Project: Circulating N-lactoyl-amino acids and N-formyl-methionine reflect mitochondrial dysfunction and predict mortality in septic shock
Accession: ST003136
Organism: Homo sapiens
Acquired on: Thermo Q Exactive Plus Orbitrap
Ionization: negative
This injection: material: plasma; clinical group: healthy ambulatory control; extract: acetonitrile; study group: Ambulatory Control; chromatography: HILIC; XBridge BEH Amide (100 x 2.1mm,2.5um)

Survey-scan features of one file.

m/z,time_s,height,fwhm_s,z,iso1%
200.955,473,5.7e4,52,-,-
446.965,473,5.2e4,51,-,-
313.931,473,5.0e4,39,-,-
462.939,473,2.7e4,51,-,-
276.950,475,2.8e4,46,-,-
260.976,476,2.0e5,54,-,-
298.932,476,1.1e5,47,-,-
187.120,479,1.8e5,11,1,9
269.124,479,3.2e4,9,-,-
397.048,481,5.1e4,10,-,-
441.096,481,2.8e4,16,-,-
136.033,482,6.6e5,91,-,-
195.086,482,2.9e5,15,1,7
293.064,482,2.7e5,19,-,-
337.111,482,1.8e5,17,1,9
277.090,482,1.8e5,15,-,-
305.048,482,1.4e5,24,-,-
375.067,482,1.1e5,17,-,-
419.114,482,8.3e4,12,-,-
213.086,482,8.0e4,11,-,-
327.176,482,7.2e4,10,-,-
258.082,482,5.7e4,15,-,-
173.098,482,5.6e4,12,-,-
359.093,482,5.1e4,19,-,-
126.031,482,4.3e4,472,-,-
413.023,482,3.8e4,20,-,-
197.994,482,3.6e4,25,-,-
193.035,482,3.6e4,95,-,-
141.031,482,3.4e4,495,-,-
98.949,482,3.2e4,125,-,-
479.052,482,3.0e4,10,-,-
311.146,482,2.9e4,12,-,-
398.124,482,2.8e4,36,-,-
221.031,482,2.8e4,27,-,-
457.070,482,2.5e4,10,-,-
195.051,484,5.8e5,115,-,-
174.102,484,1.1e5,15,-,-
156.078,484,1.1e5,14,-,-
118.051,484,9.1e4,83,-,-
171.075,484,3.9e4,22,-,-
445.193,484,3.0e4,10,-,-
209.081,484,2.7e4,12,-,-
369.198,485,4.0e5,11,1,12
178.060,485,6.4e4,16,-,-
521.328,485,5.7e4,9,-,-
353.085,485,3.2e4,14,-,-
385.172,485,3.2e4,10,-,-
533.204,485,3.1e4,11,-,-
487.178,485,3.1e4,15,-,-
145.051,485,3.0e4,154,-,-
211.060,485,2.5e4,16,-,-
347.216,486,1.5e5,11,-,-
451.201,486,1.1e5,10,1,14
104.036,486,8.2e4,93,-,-
231.063,486,5.2e4,17,-,-
467.175,486,5.2e4,12,-,-
489.157,486,5.1e4,12,-,-
197.093,486,4.0e4,24,-,-
565.292,486,3.8e4,10,-,-
191.012,486,3.8e4,41,-,-
341.192,487,2.4e5,11,-,-
271.082,487,2.0e5,14,1,9
293.176,487,1.6e5,222,-,-
189.125,487,1.2e5,10,-,-
145.092,487,9.6e4,6,-,-
299.170,487,5.6e4,22,-,-
391.041,487,5.0e4,20,-,-
127.051,487,4.2e4,31,-,-
309.037,487,3.0e4,16,-,-
155.046,489,1.0e5,95,-,-
325.162,489,9.7e4,14,-,-
320.063,489,7.9e4,16,-,-
423.195,489,5.6e4,12,-,-
186.077,489,4.5e4,39,-,-
361.111,489,4.1e4,12,-,-
317.046,489,4.0e4,25,-,-
91.030,490,1.8e5,27,-,-
185.091,490,1.8e5,16,-,-
230.076,490,9.4e4,14,-,-
131.035,490,8.3e4,11,-,-
331.100,490,5.5e4,15,-,-
321.060,490,4.5e4,15,-,-
173.094,490,3.4e4,16,-,-
132.080,490,3.3e4,17,-,-
131.078,490,2.9e4,14,-,-
265.057,491,1.8e5,17,1,8
313.186,491,1.6e5,14,1,12
313.090,491,1.2e5,14,-,-
331.182,491,8.1e4,14,-,-
309.105,491,4.2e4,17,-,-
461.151,491,4.1e4,12,-,-
333.079,491,3.7e4,11,-,-
241.086,491,3.3e4,14,-,-
342.196,491,3.3e4,9,-,-
145.157,492,7.3e4,9,-,-
229.081,492,5.0e4,16,-,-
115.921,492,2.9e4,21,-,-
203.057,493,4.2e4,21,-,-
112.015,493,3.5e4,195,-,-
243.075,493,3.2e4,20,-,-
349.097,493,3.2e4,14,-,-
227.102,495,2.3e5,28,1,11
267.094,495,8.0e4,16,-,-
294.179,496,3.6e4,34,-,-
251.042,496,3.2e4,38,-,-
397.043,496,2.9e4,30,-,-
385.017,496,2.8e4,20,-,-
347.060,497,6.2e4,21,-,-
115.015,497,4.1e4,260,-,-
105.019,497,3.1e4,40,-,-
201.027,497,2.6e4,97,-,-
131.035,500,7.2e4,378,-,-
91.030,507,1.7e5,10,-,-
191.011,509,6.5e4,26,-,-
153.031,509,2.8e4,503,-,-
433.026,510,3.0e4,147,-,-
234.922,510,2.6e4,77,-,-
328.985,512,6.0e4,223,-,-
278.001,514,4.4e4,101,-,-
190.934,518,4.0e4,14,-,-
78.959,519,5.8e5,324,-,-
191.011,519,9.0e4,19,-,-
200.955,519,4.7e4,226,-,-
91.030,522,1.7e5,13,-,-
298.932,523,1.0e5,243,-,-
190.932,528,6.7e4,14,-,-
91.030,529,1.8e5,6,-,-
191.029,531,1.2e5,78,-,-
191.109,531,7.4e4,34,-,-
561.931,531,2.5e4,65,-,-
194.947,532,7.8e4,285,-,-
73.030,536,5.0e5,261,-,-
209.030,536,5.6e4,110,-,-
302.948,536,2.9e4,188,-,-
91.030,537,1.6e5,10,-,-
100.986,538,1.8e5,196,-,-
191.011,538,1.5e5,28,-,-
191.107,538,8.1e4,18,-,-
567.939,538,4.2e4,53,-,-
583.913,538,4.0e4,65,-,-
710.979,538,3.6e4,39,-,-
342.000,540,6.4e5,57,1,12
463.954,540,1.2e5,67,-,-
461.965,540,5.5e4,63,-,-
543.968,540,2.9e4,57,-,-
294.994,541,1.4e5,62,-,-
300.005,541,4.7e4,44,-,-
190.036,542,1.8e5,93,1,13
508.001,542,6.8e4,58,-,-
485.936,542,5.8e4,69,-,-
273.891,542,4.9e4,61,-,-
465.991,542,4.5e4,53,-,-
688.997,542,3.1e4,47,-,-
372.971,542,2.8e4,56,-,-
116.929,544,5.8e5,138,-,-
590.005,544,3.4e4,53,-,-
160.025,544,2.9e4,90,-,-
91.030,545,1.9e5,8,-,-
191.013,545,1.4e5,38,-,-
190.933,545,6.7e4,21,-,-
343.978,545,5.9e4,40,-,-
343.786,545,2.8e4,17,-,-
425.998,546,1.6e5,66,-,-
191.011,546,1.3e5,60,-,-
112.040,549,1.7e5,206,-,-
112.012,549,6.7e4,87,-,-
344.017,550,6.8e4,61,-,-
190.018,550,6.4e4,122,-,-
101.025,553,3.1e5,320,-,-
191.107,553,7.4e4,14,-,-
200.986,554,1.3e5,138,-,-
190.934,555,4.4e4,10,-,-
293.998,555,3.8e4,57,-,-
92.975,556,2.8e4,444,-,-
191.109,565,6.5e4,18,-,-
190.934,571,5.3e4,10,-,-
122.025,572,1.1e5,236,-,-
116.929,580,5.6e5,18,-,-
91.030,584,1.6e5,23,-,-
216.929,584,1.0e5,283,-,-
129.056,585,1.1e5,520,-,-
91.030,594,1.6e5,9,-,-
191.107,598,5.2e4,21,-,-
364.961,599,7.7e4,270,-,-
276.950,599,2.9e4,231,-,-
282.958,601,1.7e5,261,-,-
344.959,602,3.1e4,191,-,-
91.030,605,1.6e5,13,-,-
178.973,607,4.9e5,297,-,-
91.030,616,1.5e5,69,-,-
118.918,623,3.4e4,214,-,-
156.991,627,4.7e5,24,-,-
320.914,630,2.8e4,250,-,-
345.015,632,5.0e4,265,-,-
360.935,643,3.2e4,233,-,-
247.990,648,5.3e4,161,-,-
191.012,649,4.1e4,24,-,-
122.025,656,7.8e4,16,-,-
380.935,656,4.5e4,233,-,-
190.931,656,2.7e4,22,-,-
